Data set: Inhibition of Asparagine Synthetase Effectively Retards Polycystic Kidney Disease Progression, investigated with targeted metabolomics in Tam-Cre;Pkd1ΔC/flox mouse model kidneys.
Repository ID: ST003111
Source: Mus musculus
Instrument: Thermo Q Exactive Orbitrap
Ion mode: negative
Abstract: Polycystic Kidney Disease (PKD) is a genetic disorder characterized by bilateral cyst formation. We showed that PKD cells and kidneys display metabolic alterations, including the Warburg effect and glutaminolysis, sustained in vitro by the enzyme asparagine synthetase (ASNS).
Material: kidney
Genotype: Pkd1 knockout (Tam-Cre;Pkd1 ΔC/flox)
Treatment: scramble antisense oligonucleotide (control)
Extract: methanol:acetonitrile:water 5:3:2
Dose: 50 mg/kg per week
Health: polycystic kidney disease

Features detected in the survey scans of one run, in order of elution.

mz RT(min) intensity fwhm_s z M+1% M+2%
867.187 2.26 1.6e5 5 1 87 96
344.175 2.26 1.4e5 2 - - -
388.155 2.26 1.4e5 2 - - -
405.286 2.26 1.1e5 10 - - -
297.280 2.26 8.6e4 7 - - -
75.009 2.26 6.8e4 1 - - -
90.171 2.26 6.1e4 2 - - -
97.328 2.26 3.0e5 30 - - -
375.309 2.26 2.0e5 5 - - -
302.234 2.26 2.0e5 1 - - -
96.615 2.26 1.8e5 3 - - -
624.203 2.26 1.7e5 1 - - -
375.306 2.26 1.2e5 3 - - -
243.087 2.26 1.1e5 6 - - -
383.281 2.26 1.1e5 2 - - -
712.487 2.26 1.0e5 7 2 78 -
166.040 2.26 9.3e4 1 - - -
127.040 2.26 9.2e4 17 - - -
96.727 2.26 8.3e4 2 - - -
425.364 2.26 8.2e4 4 - - -
417.172 2.26 7.5e4 4 - - -
215.056 2.26 6.8e4 6 - - -
97.579 2.26 6.7e4 11 - - -
343.177 2.26 6.3e4 2 - - -
85.501 2.27 6.3e5 1 - - -
726.501 2.27 1.6e5 2 - - -
387.294 2.27 1.4e5 6 - - -
214.859 2.27 8.6e4 4 - - -
107.923 2.27 7.1e4 2 - - -
611.329 2.27 6.7e4 1 - - -
145.051 2.27 5.9e4 2 - - -
327.254 2.27 3.6e5 2 - - -
325.079 2.27 2.3e5 2 - - -
725.996 2.27 1.1e5 4 - - -
149.010 2.27 7.5e4 6 - - -
386.274 2.28 5.1e5 2 1 26 -
470.261 2.28 3.3e5 21 - - -
295.228 2.28 2.7e5 2 - - -
85.724 2.28 1.6e5 2 - - -
724.988 2.28 1.4e5 4 - - -
902.521 2.28 1.1e5 9 - - -
592.364 2.28 1.1e5 4 - - -
390.329 2.28 1.1e5 5 - - -
865.501 2.28 1.0e5 2 - - -
481.302 2.28 9.5e4 2 - - -
870.184 2.28 9.1e4 4 - - -
192.377 2.28 9.0e4 2 - - -
341.196 2.28 8.1e4 5 - - -
714.508 2.28 8.1e4 2 - - -
91.170 2.28 5.9e5 2 - - -
160.937 2.28 9.8e4 3 - - -
367.168 2.28 5.8e4 2 - - -
902.604 2.29 3.2e5 1 - - -
118.918 2.29 2.3e5 18 - - -
399.275 2.29 1.2e5 1 - - -
809.515 2.29 1.0e5 6 - - -
213.077 2.29 7.1e4 2 - - -
134.865 2.29 4.1e5 53 - - -
919.444 2.29 1.8e5 4 1 70 -
834.577 2.29 1.8e5 1 - - -
91.281 2.29 1.5e5 3 - - -
896.204 2.29 1.5e5 6 - - -
723.498 2.29 1.1e5 8 - - -
204.881 2.29 1.0e5 3 - - -
327.180 2.29 8.5e4 3 - - -
677.549 2.29 6.5e4 2 - - -
71.014 2.29 1.4e5 17 - - -
293.179 2.29 1.3e5 5 - - -
713.493 2.29 1.2e5 3 - - -
471.264 2.29 1.1e5 12 - - -
207.106 2.29 9.9e4 6 - - -
72.993 2.29 8.7e4 6 - - -
548.242 2.29 6.6e4 4 - - -
778.502 2.29 6.1e4 1 - - -
156.912 2.29 6.0e4 2 - - -
563.249 2.29 5.9e4 2 - - -
197.155 2.30 5.1e5 2 - - -
87.009 2.30 2.8e5 5 - - -
743.523 2.30 2.3e5 5 1 46 -
120.032 2.30 2.2e5 33 - - -
112.955 2.30 1.9e5 15 - - -
375.278 2.30 1.5e5 8 - - -
599.508 2.30 1.3e5 4 - - -
892.608 2.30 1.1e5 1 - - -
719.466 2.30 1.1e5 4 - - -
93.949 2.30 9.6e4 3 - - -
196.028 2.30 9.0e4 4 - - -
313.165 2.30 8.9e4 6 - - -
503.360 2.30 8.7e4 1 - - -
93.824 2.30 8.3e4 6 - - -
213.150 2.30 5.5e4 2 - - -
98.059 2.30 3.8e5 1 - - -
758.477 2.30 3.3e5 2 - - -
759.480 2.30 2.6e5 1 - - -
100.934 2.30 2.5e5 38 - - -
88.391 2.30 2.1e5 1 - - -
340.203 2.30 1.8e5 3 - - -
527.450 2.30 1.7e5 2 - - -
88.503 2.30 1.3e5 1 - - -
412.172 2.30 1.2e5 7 - - -
874.559 2.30 8.9e4 2 - - -
161.046 2.30 8.8e4 5 - - -
413.292 2.30 6.9e4 2 - - -
329.288 2.31 4.0e5 26 - - -
389.287 2.31 2.4e5 2 - - -
765.507 2.31 1.9e5 2 - - -
613.033 2.31 1.9e5 2 - - -
199.007 2.31 1.1e5 7 - - -
887.560 2.31 9.2e4 3 - - -
114.935 2.31 8.9e4 3 - - -
538.377 2.31 7.5e4 5 - - -
187.098 2.31 7.4e4 2 - - -
392.317 2.31 2.7e5 25 - - -
94.981 2.31 2.6e5 78 - - -
248.582 2.31 1.4e5 7 - - -
725.493 2.31 1.2e5 4 - - -
160.937 2.31 9.8e4 3 - - -
368.193 2.32 1.4e5 9 - - -
341.270 2.32 1.3e5 2 - - -
115.051 2.32 8.3e4 5 - - -
315.076 2.32 8.2e4 1 - - -
134.866 2.33 2.7e5 30 - - -
241.217 2.33 6.5e4 2 - - -
88.391 2.33 2.0e5 2 - - -
798.528 2.33 1.8e5 4 - - -
397.254 2.33 1.2e5 2 - - -
539.326 2.33 1.2e5 6 - - -
527.253 2.33 1.1e5 6 - - -
126.936 2.33 8.1e4 12 - - -
769.479 2.33 6.9e4 2 - - -
119.035 2.33 6.1e4 3 - - -
766.482 2.33 6.0e4 3 - - -
734.477 2.33 4.7e5 2 1 44 -
541.375 2.33 3.0e5 1 - - -
469.283 2.33 2.2e5 24 - - -
874.608 2.33 2.0e5 2 - - -
612.386 2.33 9.6e4 5 - - -
901.544 2.33 5.7e4 2 - - -
565.466 2.34 5.5e5 1 1 36 -
491.359 2.34 3.8e5 2 - - -
445.239 2.34 2.8e5 21 - - -
408.269 2.34 1.7e5 7 - - -
319.228 2.34 1.7e5 1 - - -
627.539 2.34 1.1e5 2 - - -
561.438 2.34 1.0e5 12 - - -
299.259 2.34 7.6e4 3 - - -
375.309 2.34 1.4e5 7 - - -
868.543 2.34 1.3e5 3 - - -
820.561 2.34 8.7e4 4 - - -
345.168 2.34 8.7e4 10 - - -
741.527 2.34 8.6e4 11 - - -
726.500 2.34 8.3e4 3 - - -
227.092 2.34 7.8e4 9 - - -
354.203 2.34 6.9e4 4 - - -
673.481 2.34 6.1e4 3 - - -
342.247 2.34 5.7e4 4 - - -
521.397 2.34 5.7e4 5 - - -
285.244 2.35 1.2e5 2 - - -
470.286 2.35 6.9e4 2 - - -
568.982 2.35 1.9e5 1 - - -
136.863 2.35 1.8e5 2 - - -
586.531 2.35 9.5e4 2 - - -
713.494 2.35 8.2e4 3 - - -
461.348 2.35 7.0e4 3 - - -
389.346 2.35 6.4e4 5 - - -
295.228 2.36 3.6e5 1 1 17 -
603.482 2.36 3.6e5 1 1 44 -
878.603 2.36 3.5e5 2 1 40 -
529.375 2.36 2.4e5 1 - - -
579.391 2.36 2.0e5 1 - - -
229.196 2.36 1.8e5 1 - - -
342.173 2.36 1.7e5 12 - - -
444.245 2.36 1.4e5 3 - - -
526.285 2.36 1.0e5 3 - - -
117.933 2.36 1.0e5 2 - - -
551.363 2.36 9.7e4 14 - - -
466.310 2.36 9.3e4 12 - - -
103.040 2.36 8.1e4 4 - - -
259.082 2.36 6.7e4 2 - - -
203.056 2.36 6.5e4 3 - - -
553.466 2.36 3.6e5 2 1 38 -
344.175 2.36 2.0e5 7 - - -
257.212 2.36 1.4e5 2 - - -
597.368 2.36 1.3e5 12 - - -
283.228 2.36 1.2e5 5 - - -
865.579 2.36 9.5e4 3 - - -
714.508 2.36 7.9e4 3 - - -
75.009 2.36 7.8e4 6 - - -
339.236 2.36 7.7e4 2 - - -
580.360 2.36 7.0e4 6 - - -
869.185 2.37 7.8e4 2 - - -
525.282 2.37 5.2e5 4 - - -
904.619 2.37 1.8e5 3 1 46 -
308.198 2.37 9.2e4 7 - - -
137.987 2.37 8.7e4 16 - - -
515.235 2.37 8.0e4 2 - - -
874.563 2.37 7.2e4 4 - - -
112.999 2.37 5.7e4 3 - - -
611.329 2.37 5.7e4 1 - - -
784.492 2.38 1.9e5 5 1 49 -
136.863 2.38 1.8e5 2 - - -
152.002 2.38 1.0e5 11 - - -
164.021 2.38 9.3e4 3 - - -
327.180 2.38 8.4e4 3 - - -
624.204 2.38 7.8e4 5 - - -
779.590 2.38 5.9e4 8 - - -
297.280 2.38 2.1e5 4 1 26 -
862.609 2.38 2.0e5 1 1 43 -
390.295 2.38 8.7e4 4 - - -
443.242 2.38 5.4e5 29 - - -
95.280 2.38 5.4e5 2 - - -
533.352 2.38 3.4e5 23 - - -
552.273 2.38 2.9e5 3 1 33 -
95.392 2.38 2.2e5 2 - - -
91.282 2.38 1.8e5 2 - - -
743.523 2.38 1.7e5 4 - - -
327.254 2.38 1.6e5 1 - - -
401.141 2.38 1.5e5 4 - - -
375.278 2.38 1.4e5 5 - - -
98.171 2.38 1.3e5 2 - - -
311.259 2.38 1.2e5 2 - - -
309.174 2.38 1.0e5 6 - - -
841.524 2.38 9.4e4 2 - - -
91.394 2.38 8.7e4 2 - - -
211.170 2.38 8.6e4 2 - - -
98.283 2.38 6.3e4 2 - - -
378.302 2.38 6.3e4 2 - - -
589.469 2.38 6.2e4 2 - - -
599.508 2.38 6.2e4 3 - - -
99.926 2.39 3.7e5 15 - - -
241.072 2.39 1.4e5 2 - - -
160.937 2.39 1.1e5 3 - - -
389.283 2.39 9.4e4 2 - - -
588.340 2.39 7.2e4 2 - - -
793.537 2.39 6.3e4 2 - - -
383.317 2.39 5.6e4 2 - - -
567.481 2.40 6.5e5 1 1 35 -
543.391 2.40 2.6e5 1 - - -
627.576 2.40 7.7e4 2 - - -
369.259 2.40 7.5e4 7 - - -
486.274 2.40 6.5e4 2 - - -
265.181 2.40 2.4e5 1 - - -
85.725 2.40 2.2e5 1 - - -
213.077 2.40 1.2e5 9 - - -
455.268 2.40 1.0e5 8 - - -
389.340 2.40 8.9e4 11 - - -
185.082 2.40 5.5e4 1 - - -
761.476 2.41 1.2e5 6 - - -
85.030 2.41 5.9e4 7 - - -
85.725 2.41 4.4e5 2 - - -
426.188 2.41 2.4e5 5 - - -
315.254 2.41 1.9e5 2 - - -
85.836 2.41 1.9e5 2 - - -
215.056 2.41 1.1e5 5 - - -
161.046 2.41 7.9e4 4 - - -
213.150 2.41 7.9e4 4 - - -
586.532 2.41 7.7e4 11 - - -
872.447 2.41 7.4e4 2 - - -
403.138 2.41 6.0e4 2 - - -
275.054 2.41 5.8e4 5 - - -
525.201 2.42 2.1e5 13 - - -
136.863 2.42 2.0e5 2 - - -
723.479 2.42 1.1e5 2 - - -
243.124 2.42 9.1e4 4 - - -
908.538 2.42 7.5e4 2 - - -
242.176 2.42 7.1e4 10 - - -
305.192 2.42 6.9e4 3 - - -
461.349 2.42 6.9e4 3 - - -
591.321 2.42 6.7e4 2 - - -
138.860 2.42 5.6e4 2 - - -
115.051 2.42 1.0e5 4 - - -
140.986 2.42 7.4e4 4 - - -
614.563 2.42 6.2e4 1 - - -
166.994 2.42 2.9e5 35 - - -
249.186 2.42 2.7e5 1 - - -
225.186 2.42 1.9e5 1 - - -
557.333 2.42 9.6e4 3 - - -
903.525 2.42 8.8e4 3 - - -
72.993 2.42 7.8e4 6 - - -
174.049 2.42 6.6e4 2 - - -
500.234 2.43 2.3e5 1 - - -
160.937 2.43 1.2e5 2 - - -
333.220 2.43 1.2e5 3 - - -
390.330 2.43 9.3e4 5 - - -
99.020 2.43 9.1e4 2 - - -
309.174 2.43 8.4e4 2 - - -
156.912 2.43 5.9e4 4 - - -
217.108 2.43 5.9e4 2 - - -
321.244 2.43 5.7e4 1 - - -
673.563 2.43 3.9e5 2 1 44 -
607.443 2.43 1.7e5 1 - - -
895.535 2.43 1.1e5 4 1 70 -
107.923 2.43 9.3e4 4 - - -
717.471 2.43 9.2e4 3 - - -
344.170 2.43 7.0e4 4 - - -
83.025 2.44 4.1e5 2 - - -
65.015 2.44 9.2e4 5 - - -
415.270 2.44 7.2e4 2 - - -
361.187 2.44 2.0e5 1 - - -
564.344 2.44 1.4e5 4 - - -
301.166 2.44 1.3e5 2 - - -
203.056 2.44 7.8e4 6 - - -
341.196 2.44 7.3e4 3 - - -
145.051 2.45 1.6e5 3 - - -
275.202 2.45 1.5e5 1 - - -
521.387 2.45 9.3e4 6 - - -
363.185 2.45 6.5e4 2 - - -
627.539 2.45 1.2e5 2 - - -
792.532 2.45 1.1e5 3 - - -
875.494 2.45 1.1e5 12 - - -
273.134 2.45 8.9e4 11 - - -
404.328 2.45 8.4e4 9 - - -
805.579 2.45 7.2e4 2 - - -
481.302 2.45 7.2e4 9 - - -
596.348 2.45 6.4e4 8 - - -
866.464 2.45 6.0e4 4 - - -
429.214 2.46 6.9e5 4 - - -
743.487 2.46 4.1e5 2 1 30 -
775.549 2.46 3.9e5 9 1 37 -
760.492 2.46 3.4e5 7 1 59 -
807.502 2.46 2.6e5 4 - - -
794.533 2.46 1.8e5 9 1 52 -
585.529 2.46 1.7e5 13 - - -
379.244 2.46 1.0e5 3 - - -
131.035 2.46 9.3e4 10 - - -
828.576 2.46 8.0e4 6 - - -
480.309 2.46 7.6e4 2 - - -
515.236 2.46 7.0e4 2 - - -
419.320 2.46 6.7e4 8 - - -
680.478 2.46 6.5e4 11 - - -
279.127 2.46 6.5e4 2 - - -
491.191 2.46 6.4e4 3 - - -
424.274 2.46 6.2e4 3 - - -
417.305 2.46 6.0e4 1 - - -
412.172 2.46 5.8e4 5 - - -
611.384 2.46 2.4e5 21 - - -
848.553 2.46 1.8e5 2 - - -
175.061 2.46 7.2e4 3 - - -
199.007 2.46 6.8e4 3 - - -
888.576 2.46 6.0e4 4 - - -
613.560 2.47 1.6e5 12 1 60 -
375.277 2.47 1.5e5 2 - - -
221.082 2.47 8.7e4 17 - - -
390.294 2.47 8.4e4 3 - - -
892.608 2.47 8.0e4 9 - - -
168.989 2.47 7.3e4 14 - - -
164.021 2.47 7.2e4 3 - - -
173.046 2.47 6.1e5 17 - - -
269.212 2.47 4.5e5 1 - - -
165.019 2.47 3.0e5 57 - - -
325.217 2.47 2.7e5 1 - - -
737.476 2.47 2.4e5 4 1 41 -
749.532 2.47 2.1e5 22 - - -
902.522 2.47 1.5e5 2 - - -
714.508 2.47 8.8e4 5 - - -
527.253 2.47 8.6e4 11 - - -
865.579 2.47 7.6e4 3 - - -
93.824 2.47 7.0e4 12 - - -
421.298 2.47 6.7e4 3 - - -
97.579 2.47 6.5e4 23 - - -
417.322 2.47 6.5e4 2 - - -
381.195 2.47 6.4e4 1 - - -
870.618 2.47 5.5e4 5 - - -
599.508 2.47 1.2e5 2 - - -
768.497 2.47 1.2e5 4 - - -
214.859 2.47 8.1e4 11 - - -
547.422 2.47 7.7e4 16 - - -
259.082 2.47 6.9e4 5 - - -
159.030 2.47 6.7e4 3 - - -
369.301 2.48 2.2e5 2 - - -
531.391 2.48 2.0e5 2 - - -
389.287 2.48 1.8e5 3 - - -
487.419 2.48 9.1e4 5 - - -
724.521 2.48 8.9e4 4 - - -
283.228 2.48 6.9e4 3 - - -
839.564 2.48 5.8e4 4 - - -
555.482 2.48 5.9e5 2 1 40 -
299.202 2.48 3.8e5 2 - - -
429.286 2.48 2.4e5 1 - - -
629.497 2.48 2.3e5 2 1 39 -
375.278 2.48 1.2e5 6 - - -
341.270 2.48 1.2e5 1 - - -
850.560 2.48 7.1e4 5 - - -
342.247 2.48 6.5e4 2 - - -
510.263 2.48 5.7e4 3 - - -
601.523 2.49 1.0e5 2 - - -
712.487 2.49 7.5e4 2 - - -
699.578 2.49 5.8e4 2 - - -
389.287 2.49 1.8e5 2 - - -
84.724 2.49 1.6e5 3 - - -
539.326 2.49 1.4e5 3 - - -
160.937 2.49 1.3e5 3 - - -
84.009 2.49 9.0e4 5 - - -
611.329 2.49 8.7e4 12 - - -
127.001 2.49 8.2e4 11 - - -
84.835 2.49 7.8e4 3 - - -
194.906 2.49 6.0e4 2 - - -
535.403 2.50 2.6e5 6 - - -
342.173 2.50 1.6e5 3 - - -
309.174 2.50 9.5e4 8 - - -
